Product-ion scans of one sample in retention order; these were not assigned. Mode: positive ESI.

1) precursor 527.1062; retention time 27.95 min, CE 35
330.1734 = 2; 365.1392 = 3; 409.1918 = 100

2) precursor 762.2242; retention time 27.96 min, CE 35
258.1074 = 4; 318.0057 = 8; 360.1635 = 5; 378.1575 = 44; 378.9739 = 3; 406.9826 = 3; 408.1392 = 100; 486.9861 = 4; 497.9542 = 7; 510.2640 = 19; 521.1102 = 5; 522.0179 = 3; 540.1634 = 64; 583.5877 = 6; 600.0536 = 5; 629.8452 = 13; 649.7497 = 4; 715.1573 = 4; 744.1474 = 35

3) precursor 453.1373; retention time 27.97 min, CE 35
251.3069 = 10; 273.9961 = 15; 318.8192 = 21; 335.0803 = 10; 352.7513 = 21; 362.4127 = 29; 393.1320 = 18; 407.7526 = 100; 409.1282 = 28; 411.1664 = 14; 417.1353 = 15; 435.3792 = 43

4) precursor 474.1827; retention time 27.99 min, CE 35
180.0756 = 4; 213.2384 = 3; 230.9288 = 12; 271.1759 = 2; 276.9859 = 9; 328.1238 = 2; 331.2300 = 23; 342.3065 = 4; 374.9781 = 24; 377.1570 = 7; 393.0359 = 38; 410.3300 = 19; 410.9785 = 100; 416.2109 = 5; 430.4945 = 5; 456.2495 = 28

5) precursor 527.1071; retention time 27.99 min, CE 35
365.1929 = 3; 409.1840 = 100; 509.1331 = 6

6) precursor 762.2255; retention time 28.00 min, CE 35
288.3193 = 3; 318.1826 = 7; 345.1146 = 4; 367.9258 = 3; 378.1024 = 47; 389.6537 = 6; 407.9864 = 100; 409.2896 = 8; 459.1381 = 5; 497.9418 = 4; 509.9852 = 4; 539.0932 = 13; 540.0960 = 64; 611.3085 = 4; 629.2314 = 9; 630.3483 = 7; 642.0190 = 5; 683.2526 = 4; 701.9543 = 3; 726.1045 = 7; 743.8715 = 11; 744.5706 = 4

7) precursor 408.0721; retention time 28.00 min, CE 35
213.1120 = 7; 275.1979 = 3; 290.0256 = 14; 318.0697 = 9; 348.0905 = 4; 378.1356 = 100; 390.2738 = 4

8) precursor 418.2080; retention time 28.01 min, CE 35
119.9161 = 2; 152.0990 = 7; 166.1037 = 39; 170.0847 = 20; 202.0262 = 3; 238.0934 = 24; 256.0438 = 6; 323.2314 = 3; 352.2735 = 3; 374.4147 = 2; 388.2256 = 4; 400.2635 = 100

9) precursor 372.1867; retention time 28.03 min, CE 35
114.9104 = 5; 132.9594 = 3; 164.9785 = 2; 193.0282 = 7; 210.1650 = 10; 222.9346 = 24; 241.0429 = 2; 258.7643 = 24; 294.9958 = 100; 327.0181 = 3; 354.7865 = 77

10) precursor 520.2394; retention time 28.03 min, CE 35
166.0033 = 100; 298.1386 = 6

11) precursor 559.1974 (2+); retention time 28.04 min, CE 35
258.7528 = 5; 295.0237 = 9; 316.1364 = 6; 331.0731 = 5; 337.1903 = 6; 351.6025 = 4; 352.2496 = 7; 381.2593 = 16; 382.0988 = 86; 383.2471 = 4; 407.1794 = 8; 409.0930 = 100; 426.9988 = 3; 448.1363 = 20; 492.4306 = 9; 493.1404 = 35; 529.1213 = 8; 540.4934 = 5; 541.1855 = 14; 630.6830 = 10; 761.0192 = 5; 762.8436 = 48

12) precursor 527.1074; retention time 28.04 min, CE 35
229.1245 = 2; 409.1252 = 100

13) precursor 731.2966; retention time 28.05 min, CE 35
244.0161 = 9; 315.2943 = 7; 375.3374 = 23; 376.4453 = 40; 377.3557 = 56; 446.4149 = 7; 552.4158 = 68; 553.2995 = 100; 553.9678 = 14; 566.1254 = 26; 684.9995 = 6; 692.0830 = 9; 712.9416 = 9

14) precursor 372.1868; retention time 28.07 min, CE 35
114.9195 = 4; 192.9353 = 6; 210.1678 = 4; 222.9380 = 18; 258.1795 = 3; 258.7811 = 21; 294.9283 = 100; 354.0305 = 9; 354.8549 = 56

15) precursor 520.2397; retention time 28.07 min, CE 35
165.9620 = 100; 298.0665 = 6

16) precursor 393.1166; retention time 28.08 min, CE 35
148.8551 = 4; 214.1635 = 2; 231.2200 = 3; 261.1272 = 100; 262.9264 = 7; 264.3195 = 3; 279.0355 = 5; 317.2069 = 2; 335.1578 = 3; 344.7998 = 6; 346.0788 = 6; 357.3496 = 2; 362.9685 = 2; 370.7776 = 5; 375.1286 = 12

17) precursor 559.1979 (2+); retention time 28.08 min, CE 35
258.8234 = 4; 264.8952 = 4; 286.1856 = 4; 295.0854 = 9; 316.0397 = 7; 337.1873 = 4; 352.1136 = 6; 379.1168 = 4; 382.0405 = 100; 407.1750 = 7; 408.3716 = 8; 409.1160 = 75; 447.4161 = 4; 448.1125 = 13; 492.5142 = 11; 493.1516 = 31; 529.3023 = 5; 541.2308 = 13; 630.9037 = 11; 760.8846 = 6; 762.2686 = 13; 762.9651 = 39

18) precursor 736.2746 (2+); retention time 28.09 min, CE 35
379.7849 = 2; 381.4075 = 5; 382.1758 = 5; 407.2507 = 3; 409.1371 = 4; 512.3560 = 3; 513.2364 = 3; 558.4114 = 100; 559.1807 = 49

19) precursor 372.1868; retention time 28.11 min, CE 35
114.8583 = 7; 162.8759 = 4; 192.8725 = 6; 210.1918 = 5; 222.9303 = 23; 257.9472 = 5; 258.8719 = 31; 295.0977 = 100; 354.2324 = 18; 354.8889 = 72

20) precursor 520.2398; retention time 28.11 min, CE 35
166.0160 = 100; 298.0959 = 7; 503.2709 = 2

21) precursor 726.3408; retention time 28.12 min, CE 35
260.0004 = 42; 407.1860 = 54; 542.2484 = 38; 548.5864 = 100; 549.2237 = 66; 707.6039 = 62; 709.2985 = 88

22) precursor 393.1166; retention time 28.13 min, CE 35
195.2319 = 3; 231.1395 = 25; 237.2901 = 3; 242.0841 = 7; 261.1365 = 100; 263.1214 = 24; 269.2332 = 4; 275.2014 = 6; 279.6951 = 4; 335.3276 = 4; 339.2660 = 3; 344.8292 = 4; 346.9800 = 4; 351.1638 = 8; 357.3747 = 2; 374.0629 = 10; 375.2194 = 38

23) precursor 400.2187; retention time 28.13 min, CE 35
114.8468 = 6; 151.9266 = 22; 163.0945 = 11; 178.0324 = 5; 204.2165 = 4; 222.8816 = 17; 237.1468 = 5; 241.1017 = 9; 253.0798 = 10; 264.2740 = 4; 267.1938 = 5; 276.9481 = 11; 288.0439 = 5; 289.2056 = 4; 294.9150 = 100; 297.9981 = 4; 355.8887 = 14; 380.3217 = 4; 381.2567 = 5; 382.3592 = 13; 389.0633 = 8; 390.9037 = 7

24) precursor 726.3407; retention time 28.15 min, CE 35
409.0817 = 54; 415.1682 = 40; 426.0977 = 26; 509.1569 = 18; 548.6339 = 100; 636.5261 = 33; 650.9807 = 56; 706.2191 = 25

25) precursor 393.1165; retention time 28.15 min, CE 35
123.0302 = 3; 148.8481 = 3; 210.9233 = 3; 231.1320 = 17; 233.2832 = 5; 239.2693 = 5; 246.0013 = 5; 248.1506 = 4; 261.1402 = 100; 263.3005 = 12; 295.2618 = 4; 305.2300 = 5; 311.1713 = 3; 345.0804 = 10; 347.2740 = 6; 347.9981 = 6; 357.7757 = 4; 363.3238 = 4; 365.4465 = 3; 374.4410 = 3; 375.2584 = 13; 376.3512 = 4

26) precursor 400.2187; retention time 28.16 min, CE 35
114.9979 = 21; 144.8811 = 4; 163.9574 = 5; 222.8793 = 24; 237.1388 = 4; 250.2533 = 4; 253.0881 = 29; 258.7498 = 56; 270.2182 = 6; 270.9925 = 7; 277.0388 = 8; 295.1373 = 100; 312.9110 = 4; 346.6969 = 9; 354.9471 = 14; 364.2092 = 7; 379.0550 = 10; 380.1389 = 7; 381.2141 = 9; 381.9773 = 6

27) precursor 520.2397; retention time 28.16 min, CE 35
166.0519 = 100; 167.0360 = 33; 298.1930 = 3; 388.4279 = 2; 503.2188 = 2

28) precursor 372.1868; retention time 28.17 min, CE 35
115.0929 = 20; 208.0340 = 6; 209.0445 = 8; 223.8194 = 11; 233.9950 = 10; 260.1423 = 21; 278.1556 = 6; 287.1189 = 6; 294.7197 = 37; 295.9019 = 100; 337.2610 = 10; 343.0901 = 8; 354.4395 = 54; 355.3080 = 38; 355.9576 = 72; 363.7693 = 17; 364.3959 = 8

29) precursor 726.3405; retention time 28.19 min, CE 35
282.1202 = 18; 372.1268 = 39; 503.2081 = 39; 548.3254 = 100; 549.0352 = 54; 553.2609 = 24; 571.3774 = 26; 636.3853 = 22; 654.3278 = 41; 660.1838 = 58; 689.9496 = 46

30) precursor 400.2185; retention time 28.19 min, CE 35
114.9292 = 13; 127.0339 = 5; 152.0919 = 24; 222.9597 = 26; 238.0977 = 5; 253.1474 = 8; 258.7866 = 42; 268.0143 = 7; 295.0003 = 100; 333.8415 = 9; 354.2541 = 4; 355.0583 = 9; 356.3630 = 7; 357.1773 = 6; 362.1847 = 5; 363.1334 = 8; 365.1102 = 5; 379.0642 = 6; 379.7658 = 5; 382.3469 = 16; 383.2960 = 12; 390.4778 = 5

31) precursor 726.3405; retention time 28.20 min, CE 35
246.1852 = 39; 370.6848 = 25; 439.4074 = 40; 523.9630 = 49; 550.2564 = 33; 683.3486 = 39; 709.4660 = 100

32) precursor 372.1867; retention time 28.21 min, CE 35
144.1168 = 6; 145.9213 = 6; 165.8773 = 6; 167.1174 = 4; 258.3072 = 7; 259.8639 = 28; 277.0178 = 5; 282.7368 = 10; 289.2142 = 6; 295.0378 = 39; 296.0739 = 100; 297.8045 = 7; 310.1636 = 8; 318.2086 = 5; 338.2663 = 15; 355.1024 = 65; 355.9171 = 52; 363.7923 = 4

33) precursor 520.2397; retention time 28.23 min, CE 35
166.0641 = 100; 167.0762 = 31; 298.2253 = 4; 299.1580 = 4; 503.2371 = 4

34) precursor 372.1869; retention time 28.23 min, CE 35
160.9599 = 7; 171.8327 = 7; 185.1319 = 9; 206.9594 = 9; 209.9858 = 19; 222.8091 = 13; 237.9151 = 9; 243.0979 = 11; 260.1023 = 9; 267.3019 = 9; 281.9645 = 6; 295.2349 = 78; 296.0988 = 97; 327.8278 = 18; 329.2010 = 17; 343.3676 = 15; 344.9490 = 13; 355.2248 = 38; 355.9330 = 100

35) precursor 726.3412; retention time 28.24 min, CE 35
373.0450 = 22; 378.1360 = 42; 407.7998 = 37; 410.9036 = 24; 484.4688 = 29; 504.0564 = 24; 549.5754 = 100; 580.0550 = 24; 621.3613 = 27

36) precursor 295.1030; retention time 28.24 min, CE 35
96.9052 = 41; 114.9201 = 93; 126.8881 = 13; 132.8616 = 40; 144.9778 = 60; 147.0886 = 2; 148.9371 = 3; 160.9924 = 5; 162.9515 = 4; 169.0394 = 16; 175.0156 = 23; 204.8467 = 8; 217.0163 = 4; 223.0939 = 9; 241.0688 = 50; 244.1865 = 2; 249.1258 = 14; 258.9308 = 100; 265.2477 = 2; 271.1520 = 3; 277.0842 = 100; 286.2817 = 5

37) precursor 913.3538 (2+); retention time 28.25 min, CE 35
781.1722 = 100

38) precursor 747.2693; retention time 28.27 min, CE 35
271.2922 = 8; 307.1721 = 9; 339.1679 = 11; 349.2284 = 11; 367.2424 = 11; 375.0363 = 12; 393.0076 = 100; 407.1638 = 5; 438.2225 = 8; 449.1164 = 14; 524.2007 = 12; 565.5707 = 12; 595.5085 = 10; 596.9496 = 15; 711.4694 = 11

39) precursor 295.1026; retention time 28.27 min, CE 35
96.9122 = 34; 114.8547 = 66; 126.9912 = 6; 132.9608 = 33; 139.1220 = 3; 145.0032 = 43; 161.0068 = 7; 163.1475 = 3; 169.0668 = 7; 174.9463 = 16; 181.0363 = 3; 204.9524 = 5; 217.0380 = 4; 222.9757 = 11; 228.9763 = 3; 234.8294 = 3; 241.0575 = 29; 249.0637 = 21; 258.9391 = 94; 277.1644 = 100; 286.1622 = 4

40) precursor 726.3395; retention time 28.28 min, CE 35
475.4398 = 69; 577.5460 = 48; 596.5643 = 100; 635.9005 = 58; 651.6996 = 83; 667.5896 = 58; 681.3883 = 89; 690.7273 = 43

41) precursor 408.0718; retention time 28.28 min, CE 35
213.1152 = 8; 246.0490 = 2; 260.2330 = 38; 261.2135 = 7; 275.1697 = 7; 290.0529 = 21; 310.2469 = 3; 318.0957 = 7; 347.9747 = 5; 378.1077 = 100; 390.2362 = 3

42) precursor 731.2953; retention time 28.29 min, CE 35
377.0062 = 65; 418.9869 = 23; 442.0441 = 34; 446.3686 = 17; 529.0839 = 36; 553.5792 = 84; 559.1685 = 32; 566.5131 = 48; 568.8423 = 19; 645.8730 = 21; 663.8563 = 48; 666.0787 = 28; 700.5630 = 27; 710.1110 = 32; 712.4750 = 100; 713.3606 = 42

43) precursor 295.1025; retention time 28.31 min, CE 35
84.8720 = 3; 96.9327 = 27; 114.9643 = 69; 126.9981 = 6; 132.8553 = 45; 145.0046 = 36; 162.8289 = 5; 168.9922 = 6; 174.9374 = 15; 179.2184 = 3; 186.9546 = 3; 199.1822 = 6; 204.8670 = 9; 211.1125 = 5; 223.0786 = 10; 229.1299 = 4; 241.0107 = 30; 249.1334 = 36; 250.1133 = 7; 258.9493 = 100; 277.1306 = 93; 285.9240 = 5

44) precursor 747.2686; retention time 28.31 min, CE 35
342.2188 = 13; 348.9453 = 55; 386.4197 = 10; 390.0364 = 15; 393.0253 = 100; 439.2025 = 12; 445.0331 = 23; 448.9069 = 11; 521.9471 = 42; 544.3727 = 18; 580.6438 = 22; 628.4804 = 18; 688.0988 = 14; 729.0191 = 35; 735.4830 = 29

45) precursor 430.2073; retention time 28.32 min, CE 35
166.0847 = 100; 264.9685 = 4

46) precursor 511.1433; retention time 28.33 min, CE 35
335.2502 = 100; 393.2150 = 9

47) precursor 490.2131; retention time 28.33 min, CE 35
166.1886 = 6; 170.2082 = 3; 264.1742 = 7; 274.7448 = 2; 284.8583 = 5; 296.8348 = 10; 299.0669 = 2; 306.2253 = 8; 320.9196 = 17; 325.1176 = 3; 329.0961 = 2; 334.9526 = 5; 338.1762 = 5; 339.1161 = 28; 354.3375 = 7; 361.0555 = 3; 388.3975 = 6; 390.4519 = 4; 417.3473 = 3; 471.1837 = 4; 472.6714 = 100; 482.4445 = 4

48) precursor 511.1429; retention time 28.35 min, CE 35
335.1707 = 100; 393.2241 = 4

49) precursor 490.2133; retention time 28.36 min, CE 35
166.0060 = 24; 260.2527 = 6; 268.2471 = 4; 289.1363 = 4; 295.6746 = 5; 296.7224 = 27; 320.7753 = 36; 327.2441 = 12; 335.2268 = 7; 338.9233 = 44; 357.0830 = 8; 360.3317 = 3; 385.2428 = 8; 443.8727 = 6; 454.4631 = 24; 457.7964 = 8; 472.2231 = 73; 472.9952 = 100

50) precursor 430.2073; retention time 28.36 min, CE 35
166.0450 = 100; 264.9283 = 3; 344.0309 = 3; 412.1531 = 4

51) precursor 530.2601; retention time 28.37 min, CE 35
166.0679 = 100; 167.1465 = 25; 172.9791 = 5; 311.2020 = 4; 331.2919 = 2; 397.1900 = 2; 412.2092 = 3; 426.7003 = 2; 508.9750 = 3; 512.0734 = 12

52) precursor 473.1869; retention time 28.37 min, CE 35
245.0718 = 27; 248.1685 = 15; 308.3528 = 19; 330.2569 = 31; 333.0096 = 16; 355.0278 = 42; 360.2226 = 19; 374.2741 = 27; 387.9666 = 30; 425.2852 = 13; 427.1147 = 15; 428.1740 = 14; 429.3800 = 100; 437.1814 = 19; 454.2740 = 34; 455.1834 = 99; 456.2257 = 18; 464.8851 = 42

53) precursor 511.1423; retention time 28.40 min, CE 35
335.1319 = 100; 393.2277 = 3

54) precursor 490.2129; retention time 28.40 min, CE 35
166.1126 = 6; 180.8992 = 3; 273.0652 = 2; 286.1634 = 3; 293.3026 = 8; 296.6790 = 29; 306.6829 = 3; 320.8876 = 37; 328.3050 = 10; 331.9013 = 5; 333.6633 = 6; 338.8630 = 76; 341.3388 = 4; 349.9913 = 3; 393.8329 = 2; 454.8760 = 10; 472.2186 = 58; 472.8449 = 100

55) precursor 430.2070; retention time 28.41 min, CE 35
166.0444 = 100; 264.9417 = 3; 412.3281 = 3

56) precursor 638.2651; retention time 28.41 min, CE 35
285.1414 = 6; 293.2960 = 46; 320.0312 = 6; 320.9320 = 100; 330.1364 = 8; 338.9066 = 90; 344.0403 = 8; 418.2075 = 5; 444.8782 = 6; 460.3545 = 7; 461.4876 = 9; 462.1353 = 6; 472.7855 = 45; 473.4997 = 4; 479.1642 = 9; 509.3607 = 7; 565.4112 = 10; 602.2162 = 6; 602.9687 = 9; 603.9077 = 13; 619.8148 = 9

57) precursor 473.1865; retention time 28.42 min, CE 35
245.1241 = 9; 254.1208 = 11; 289.0661 = 29; 297.3364 = 10; 310.1925 = 20; 320.9377 = 16; 353.2379 = 10; 355.2007 = 19; 360.2800 = 9; 369.9967 = 13; 386.4161 = 10; 387.8368 = 17; 411.2138 = 17; 415.3033 = 9; 429.4151 = 94; 455.3263 = 100; 464.1507 = 18

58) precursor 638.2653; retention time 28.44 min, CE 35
269.1941 = 8; 293.2050 = 35; 302.2877 = 9; 320.9131 = 78; 338.9119 = 100; 412.9606 = 8; 462.2982 = 7; 472.1914 = 10; 472.9707 = 44; 491.5862 = 10; 504.0430 = 22; 505.4324 = 8; 507.1165 = 12; 535.1301 = 6; 594.4564 = 5; 619.3920 = 8

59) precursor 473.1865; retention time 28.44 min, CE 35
156.9954 = 14; 262.2415 = 19; 308.1589 = 42; 310.8032 = 65; 340.3752 = 19; 355.1119 = 100; 375.3378 = 27; 398.1912 = 16; 411.3769 = 22; 429.2867 = 96; 435.4265 = 22; 437.5325 = 11; 455.3123 = 83

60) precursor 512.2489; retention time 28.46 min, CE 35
166.0411 = 16; 335.1062 = 46; 336.1287 = 100

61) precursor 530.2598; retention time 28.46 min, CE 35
166.0379 = 100; 167.0644 = 10; 247.2183 = 3; 274.9796 = 3; 317.3097 = 2; 328.8375 = 3; 354.0440 = 3; 365.0465 = 4; 411.9413 = 3; 511.5774 = 6; 512.3257 = 5

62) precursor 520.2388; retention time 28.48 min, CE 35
166.0565 = 100; 251.0367 = 3; 298.2598 = 3; 355.2042 = 2; 358.1039 = 3; 387.9176 = 4; 399.1525 = 2; 402.2722 = 2; 433.9941 = 2; 474.3207 = 2; 502.3787 = 9

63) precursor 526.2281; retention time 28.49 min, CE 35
166.0069 = 100; 274.0412 = 3; 293.2629 = 3; 350.1407 = 18; 407.0644 = 2; 414.3626 = 2; 428.1428 = 3; 508.2434 = 15; 517.7446 = 5

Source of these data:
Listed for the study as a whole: Petroselinum crispum, blank sample
Acquired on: LTQ-FT (Thermo Fisher Scientific)
Sample: tissue: shoot; cultivar: Paramount; treatment: cultivation shelf grown, 34S labeled; organism: Petroselinum crispum
Data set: LC-MS analysis of parsley
